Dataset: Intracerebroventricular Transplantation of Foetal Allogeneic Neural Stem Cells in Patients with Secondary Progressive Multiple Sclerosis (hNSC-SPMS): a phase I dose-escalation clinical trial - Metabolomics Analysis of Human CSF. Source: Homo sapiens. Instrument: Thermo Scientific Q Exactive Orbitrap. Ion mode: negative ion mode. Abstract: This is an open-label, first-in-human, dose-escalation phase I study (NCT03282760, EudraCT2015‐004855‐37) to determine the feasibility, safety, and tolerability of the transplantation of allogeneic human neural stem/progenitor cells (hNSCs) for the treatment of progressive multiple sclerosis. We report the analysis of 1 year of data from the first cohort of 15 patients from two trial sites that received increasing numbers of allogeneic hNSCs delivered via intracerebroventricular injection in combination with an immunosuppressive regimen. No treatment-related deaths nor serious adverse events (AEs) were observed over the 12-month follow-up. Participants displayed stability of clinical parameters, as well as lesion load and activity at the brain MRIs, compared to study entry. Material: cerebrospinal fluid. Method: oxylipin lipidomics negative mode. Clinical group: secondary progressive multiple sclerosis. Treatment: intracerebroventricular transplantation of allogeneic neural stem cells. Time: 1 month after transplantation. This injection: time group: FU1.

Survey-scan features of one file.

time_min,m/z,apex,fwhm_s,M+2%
5.02,517.3899,2.1e4,2,-
5.02,367.1893,2.0e4,2,-
5.03,226.0064,1.6e5,6,-
5.03,227.0040,1.3e5,5,-
5.03,485.0378,7.4e4,5,-
5.03,634.3340,4.9e4,3,-
5.03,425.2581,3.6e4,3,-
5.03,446.1610,2.8e4,3,-
5.03,432.0330,2.5e4,5,-
5.04,653.4063,6.6e4,3,-
5.04,484.0411,4.7e4,5,-
5.04,674.1290,2.8e4,2,-
5.04,291.0161,2.7e4,3,-
5.04,647.1098,2.1e5,2,76
5.04,509.1004,1.1e5,4,30
5.04,613.0753,7.6e4,3,33
5.04,307.0472,5.7e4,2,-
5.04,233.0280,3.0e4,3,-
5.04,429.2856,2.5e4,6,-
5.04,356.1870,2.4e4,3,-
5.04,393.1048,2.1e4,4,-
5.04,701.1645,2.1e4,2,-
5.05,433.0116,6.3e4,3,26
5.05,559.0388,5.0e4,3,68
5.05,116.9196,2.8e4,12,-
5.05,159.0085,2.6e4,3,-
5.05,451.0227,2.4e4,3,-
5.05,659.0818,2.2e4,2,-
5.05,523.0621,3.1e5,2,31
5.05,569.0674,1.5e5,3,30
5.06,342.2650,2.9e4,2,-
5.07,483.0408,1.2e5,5,-
5.08,537.0957,5.1e4,4,-
5.08,131.0701,3.4e4,25,-
5.08,502.3752,3.3e4,3,-
5.09,531.3175,9.1e4,3,-
5.09,216.1236,2.8e4,24,-
5.09,508.0307,2.8e4,10,-
5.09,639.1271,2.2e4,4,-
5.10,598.0814,5.4e4,3,-
5.10,539.0123,5.1e4,3,-
5.10,317.0186,2.9e4,3,-
5.10,513.0591,2.3e4,2,-
5.10,347.0112,2.3e5,3,15
5.10,671.1000,2.2e5,2,50
5.10,465.0559,1.4e5,3,75
5.10,305.9635,1.0e5,3,-
5.10,561.0568,6.1e4,3,-
5.10,581.0473,5.2e4,3,-
5.10,564.3444,4.6e4,2,-
5.10,582.0498,3.9e4,2,-
5.10,641.0165,3.2e4,3,-
5.10,233.9240,3.1e4,3,-
5.10,471.0248,3.1e4,2,-
5.10,643.0147,3.0e4,3,-
5.10,643.0581,2.9e4,3,-
5.10,563.0360,2.8e4,2,-
5.10,534.0216,2.8e4,2,-
5.10,662.0255,2.6e4,3,-
5.10,537.0774,2.4e4,2,-
5.10,607.0685,2.1e4,2,-
5.11,453.0368,3.1e5,3,-
5.11,539.0933,2.4e5,3,31
5.11,232.9243,2.2e5,3,-
5.11,645.0660,1.9e5,3,37
5.11,350.9697,1.9e5,3,11
5.11,602.0890,1.8e5,3,36
5.11,274.9717,1.8e5,3,-
5.11,418.9589,1.8e5,3,23
5.11,699.0765,1.4e5,4,39
5.11,667.0481,1.2e5,3,40
5.11,507.0018,1.2e5,3,-
5.11,731.0668,1.2e5,2,46
5.11,491.0903,1.0e5,3,-
5.11,306.9610,8.4e4,3,-
5.11,393.0167,8.2e4,3,21
5.11,653.0864,8.0e4,3,39
5.11,643.1411,7.2e4,3,36
5.11,589.0700,6.9e4,2,-
5.11,527.0205,5.7e4,2,-
5.11,627.1088,5.0e4,3,-
5.11,389.0587,3.9e4,2,-
5.11,624.1081,3.9e4,2,-
5.11,490.9977,3.8e4,2,-
5.11,700.9827,3.7e4,2,-
5.11,713.0531,3.6e4,3,-
5.11,611.1330,3.1e4,2,-
5.11,642.0169,3.1e4,3,-
5.11,533.0056,3.1e4,3,-
5.11,133.0493,3.0e4,13,-
5.11,579.0007,2.9e4,1,-
5.11,637.0686,2.8e4,2,-
5.11,234.9212,2.7e4,2,-
5.11,607.0003,2.5e4,3,-
5.11,749.0769,2.3e4,2,-
5.11,478.2938,2.3e4,3,-
5.11,342.9603,2.3e4,4,-
5.11,532.3207,2.3e4,3,-
5.11,416.9798,2.2e4,3,-
5.12,635.0371,2.0e5,3,71
5.12,315.0580,1.5e5,3,-
5.12,647.1093,9.5e4,3,70
5.12,623.1259,8.4e4,4,31
5.12,240.0636,7.7e4,3,-
5.12,698.2864,4.3e4,2,-
5.12,525.0418,3.4e4,5,-
5.12,615.1097,3.3e4,3,-
5.12,689.0926,3.2e4,2,-
5.12,576.9976,3.0e4,3,-
5.12,701.1647,2.8e4,3,-
5.12,317.0545,2.2e4,3,-
5.12,605.0880,2.0e4,3,-
5.12,659.0273,1.3e5,4,42
5.12,701.4273,8.1e4,2,-
5.12,725.3230,5.6e4,3,-
5.12,316.0571,3.9e4,4,-
5.12,691.3986,3.4e4,3,-
5.12,638.1260,2.8e4,4,-
5.12,739.3389,2.2e4,3,-
5.12,759.0434,2.1e4,2,-
5.13,226.0291,2.0e4,3,-
5.14,369.1410,7.9e4,3,-
5.14,581.2406,4.6e4,3,-
5.14,415.1468,3.8e4,3,-
5.14,147.0651,2.0e4,14,-
5.15,583.2564,2.1e5,3,-
5.15,333.1382,8.1e4,3,-
5.15,605.2385,3.4e4,3,-
5.17,613.0757,7.5e4,3,37
5.17,505.3021,2.1e4,3,-
5.17,375.0246,5.7e4,3,-
5.17,431.1233,4.6e4,9,-
5.17,553.0366,3.5e4,4,-
5.17,116.9196,2.7e4,9,-
5.20,597.0811,2.0e5,3,38
5.20,271.2280,8.5e4,3,-
5.20,643.0865,7.0e4,3,43
5.20,433.0113,5.0e4,3,-
5.20,569.0674,4.5e4,3,37
5.20,633.0579,2.9e4,3,62
5.20,477.3699,2.5e4,3,-
5.20,373.0631,1.5e5,5,-
5.20,363.2214,9.6e4,3,-
5.20,559.0388,5.5e4,3,68
5.20,451.0227,2.7e4,3,-
5.22,531.3174,5.7e4,3,-
5.22,733.1372,1.8e5,2,41
5.22,723.1081,4.4e4,2,-
5.22,725.1057,3.7e4,2,-
5.22,724.1090,3.3e4,2,-
5.22,353.2158,2.7e4,4,-
5.22,687.1329,2.1e4,2,-
5.24,387.0610,3.1e5,3,18
5.25,372.0659,2.7e5,6,-
5.25,374.0636,3.6e4,5,-
5.26,573.0904,8.2e4,2,-
5.26,575.0879,5.5e4,3,-
5.26,685.4170,2.9e4,2,-
5.26,248.9602,6.6e4,25,-
5.28,300.0255,2.1e5,6,-
5.28,312.4984,2.9e5,3,-
5.28,598.1295,1.9e5,3,-
5.28,321.2100,1.2e5,2,-
5.28,164.8178,1.2e5,4,-
5.28,240.6642,9.1e4,3,-
5.29,221.0484,1.9e5,3,-
5.29,240.4475,1.8e5,3,-
5.29,224.3778,1.6e5,4,-
5.29,639.1822,1.4e5,3,-
5.29,433.0117,1.3e5,3,-
5.29,241.4472,1.2e5,4,-
5.29,387.0971,1.1e5,3,-
5.29,623.1505,7.8e4,2,-
5.29,582.6039,7.5e4,3,-
5.29,206.9961,2.7e5,3,-
5.29,136.0465,2.6e5,2,-
5.29,311.0993,1.9e5,2,-
5.29,167.0191,1.4e5,3,-
5.29,192.9803,1.2e5,3,-
5.29,165.2624,1.1e5,3,-
5.29,239.6702,9.6e4,3,-
5.29,224.6722,9.5e4,3,-
5.29,222.3170,8.5e4,2,-
5.29,118.9610,7.5e4,1,-
5.30,301.0409,1.6e5,3,-
5.30,133.0677,1.5e5,3,-
5.30,150.9876,1.4e5,3,-
5.30,391.0735,1.4e5,3,-
5.30,242.0386,1.4e5,4,-
5.30,210.0660,1.3e5,3,-
5.30,243.0352,1.1e5,4,-
5.30,507.0307,9.7e4,3,-
5.30,436.0828,9.4e4,4,-
5.30,143.0451,6.3e4,12,-
5.30,165.2611,1.5e5,4,-
5.30,225.3769,1.3e5,4,-
5.30,599.1136,1.3e5,3,-
5.31,312.5052,2.4e5,2,-
5.31,164.8203,1.1e5,2,-
5.31,223.6769,9.9e4,4,-
5.31,129.0545,9.3e4,21,-
5.31,475.3641,8.2e4,2,-
5.31,189.0074,7.5e4,10,-
5.31,732.0685,7.1e4,3,-
5.31,391.0189,1.7e5,3,-
5.31,449.3116,1.2e5,2,-
5.31,316.0580,9.8e4,2,-
5.31,643.1400,8.7e4,2,-
5.31,717.4445,5.1e4,3,-
5.32,222.9366,1.1e5,2,-
5.32,238.9586,1.1e5,3,-
5.32,314.6603,9.2e4,2,-
5.32,553.1091,1.6e5,2,-
5.32,101.9323,3.8e4,2,-
5.33,495.0486,1.3e5,2,-
5.33,575.0706,1.1e5,2,-
5.33,377.0034,1.1e5,2,-
5.33,248.9600,7.5e4,15,-
5.33,419.0507,7.4e4,3,-
5.33,651.0870,5.6e4,2,-
5.33,517.0306,4.7e4,2,-
5.33,379.1561,4.6e4,2,-
5.33,451.0228,4.6e4,2,-
5.33,159.1015,3.5e4,2,-
5.33,133.0494,3.3e4,3,-
5.33,145.0858,2.5e4,4,-
5.33,655.1594,1.9e5,13,-
5.33,595.1012,7.2e4,3,-
5.33,312.1721,6.1e4,17,-
5.33,649.0888,5.3e4,2,-
5.33,434.0118,3.9e4,2,-
5.33,121.0282,3.4e4,17,-
5.33,133.0395,3.2e4,9,-
5.33,138.0548,2.7e4,17,-
5.34,657.1585,7.8e4,8,-
5.34,606.3776,3.8e4,2,-
5.34,173.1175,3.6e4,4,-
5.34,157.0972,3.4e4,4,-
5.34,269.1509,3.1e4,3,-
5.34,128.0340,2.7e4,3,-
5.34,216.1236,2.7e4,2,-
5.34,127.0865,2.1e4,10,-
5.34,142.0498,2.0e4,3,-
5.35,301.0232,2.1e5,3,-
5.35,301.0053,3.8e4,2,-
5.35,134.0348,3.1e4,16,-
5.35,155.0815,3.1e4,16,-
5.35,215.1283,2.3e4,2,-
5.35,360.9738,2.2e4,5,-
5.35,210.0701,2.2e4,3,-
5.36,300.0253,3.1e5,3,-
5.36,282.9945,9.3e4,4,-
5.36,557.0590,3.8e4,2,-
5.36,180.9722,3.7e4,17,-
5.36,146.9223,3.2e4,2,-
5.36,425.0534,2.5e4,2,-
5.36,161.0447,2.3e4,5,-
5.36,211.0632,2.0e4,2,-
5.36,173.0297,2.0e4,3,-
5.36,302.0225,4.8e4,2,-
5.37,431.0324,2.1e5,7,21
5.37,599.1140,9.9e4,1,-
5.37,150.0662,6.0e4,8,-
5.37,729.1786,5.2e4,16,-
5.37,317.1062,5.0e4,4,-
5.37,146.9819,3.8e4,15,-
5.37,166.0864,3.3e4,8,-
5.37,661.0257,2.9e4,6,-
5.37,162.0187,2.7e4,16,-
5.37,559.0568,2.6e4,2,-
5.37,731.1776,2.5e4,11,-
5.37,158.8921,2.3e4,16,-
5.37,108.0441,2.3e4,16,-
5.37,161.8931,2.2e4,11,-
5.37,164.8945,2.0e4,12,-
5.37,120.0554,4.5e4,15,-
5.37,660.0273,3.7e4,4,-
5.37,601.1118,2.7e4,2,-
5.37,181.0975,2.6e4,16,-
5.37,393.1719,2.2e4,16,-
5.37,259.1188,2.1e4,5,-
5.37,127.0380,2.1e4,8,-
5.39,509.0642,2.4e5,3,27
5.39,391.0194,1.5e5,2,19
5.39,589.0868,1.4e5,3,-
5.39,531.0463,1.3e5,2,20
5.39,553.1093,9.2e4,2,28
5.39,433.0663,8.9e4,2,10
5.39,527.0204,4.8e4,3,-
5.39,535.0982,4.5e4,2,35
5.39,318.9802,4.2e4,2,-
5.39,453.1625,4.1e4,2,-
5.39,643.1412,4.1e4,3,-
5.39,491.0902,3.6e4,3,-
5.39,238.6768,3.6e4,3,-
5.39,361.0268,2.9e4,2,-
5.39,683.0926,2.8e4,3,-
5.39,528.0204,2.7e4,2,-
5.39,525.0791,2.7e4,4,-
5.39,616.1044,2.4e4,3,-
5.40,667.0480,3.0e5,3,36
5.40,418.9585,1.9e5,3,21
5.40,713.0534,1.2e5,3,36
5.40,689.0923,9.3e4,3,42
5.40,759.0435,7.9e4,3,50
5.40,662.0559,5.8e4,3,34
5.40,437.0251,4.7e4,2,-
5.40,735.0352,4.6e4,3,-
5.40,576.9972,3.3e4,2,-
5.40,703.0243,2.9e4,3,55
5.40,689.0300,2.6e4,3,-
5.40,687.0760,2.3e4,2,-
5.40,657.0197,2.0e4,2,-
5.40,703.1081,2.0e4,2,-
5.40,137.0708,4.0e4,17,-
5.40,599.3210,2.5e4,3,-
5.41,125.0708,2.0e4,14,-
5.42,439.2830,5.3e4,3,-
5.43,271.2280,1.2e5,3,-
5.43,649.0891,1.1e5,3,68
5.43,451.0228,1.0e5,3,23
5.43,569.0672,3.1e4,4,-
5.44,595.1015,2.2e5,3,31
5.44,433.0112,1.5e5,3,21
5.44,113.0707,1.4e5,14,-
5.44,493.0696,1.0e5,5,23
5.44,222.6787,4.7e4,3,-
5.44,238.6713,4.1e4,4,-
5.44,591.0493,3.9e4,4,39
5.44,773.0946,2.8e4,3,47
5.44,489.2777,2.3e4,3,-
5.45,223.3757,6.3e4,3,-
5.45,239.4453,5.6e4,3,-
5.45,505.0512,4.8e4,5,-
5.45,659.4015,3.8e4,3,-
5.45,165.2614,2.4e4,3,-
5.45,369.3010,2.2e4,2,-
5.45,515.0514,2.1e4,2,-
5.45,573.0902,3.7e4,2,67
5.45,537.1141,3.1e4,5,-
5.46,295.1893,5.2e4,3,-
5.46,457.3173,3.2e4,3,-
5.46,227.2012,9.2e4,3,-
5.48,717.1052,1.1e5,2,44
5.48,734.0958,7.2e4,3,52
5.48,761.1319,4.2e4,2,47
5.48,641.1071,3.5e4,3,38
5.48,707.0768,3.0e5,3,81
5.48,490.9959,1.8e5,3,27
5.48,739.0877,1.3e5,2,46
5.48,649.0349,6.9e4,2,38
5.48,233.0279,4.6e4,3,-
5.48,307.0471,4.4e4,3,-
5.48,159.0085,4.1e4,3,-
5.48,121.0394,3.6e4,17,-
5.48,755.1334,2.9e4,3,-
5.48,616.0739,2.1e4,4,-
5.49,721.1289,1.4e5,3,96
5.49,685.4173,2.5e4,4,-
5.49,748.1471,2.3e4,3,50
5.49,153.0659,2.2e4,16,-
5.50,568.3621,1.0e5,3,-
5.50,597.0803,4.1e4,3,-
5.50,498.0933,4.9e4,14,-
5.50,691.4279,4.8e4,4,-
5.50,433.3320,2.0e4,3,-
5.52,327.2330,3.0e5,2,-
5.52,659.0272,1.0e5,3,42
5.52,731.0669,7.3e4,4,56
5.52,395.2204,4.5e4,2,-
5.52,351.2518,3.5e4,3,-
5.52,116.9196,3.4e4,5,-
5.52,643.0857,3.2e4,3,-
5.52,112.9843,2.9e5,10,-
5.52,323.2205,6.3e4,3,-
5.52,585.5104,5.1e4,2,-
5.52,299.2590,3.9e4,3,-
5.52,613.5414,3.0e4,2,-
5.52,429.1949,2.2e4,2,-
5.53,352.2858,2.6e4,2,-
5.53,297.2436,7.5e4,4,-
5.53,655.0681,5.1e4,2,41
5.53,583.0277,2.3e4,2,-
5.54,613.0760,2.9e5,2,37
5.54,649.0542,7.5e4,2,72
5.54,523.0262,2.0e4,2,-
5.55,497.0929,1.5e5,6,-
5.55,282.9949,8.6e4,5,-
5.55,499.0898,8.4e4,6,-
5.55,659.0823,4.2e4,2,38
5.55,343.0527,3.6e4,6,-
5.55,433.0299,3.6e4,7,-
5.55,717.4434,3.2e4,5,-
5.55,283.9942,2.1e4,2,-
5.55,162.8924,4.2e4,17,-
5.56,654.0893,2.1e4,3,-
5.57,557.0596,1.7e5,3,55
5.57,739.0875,1.5e5,2,46
5.57,785.0926,8.5e4,2,67
5.57,723.1279,7.6e4,3,33
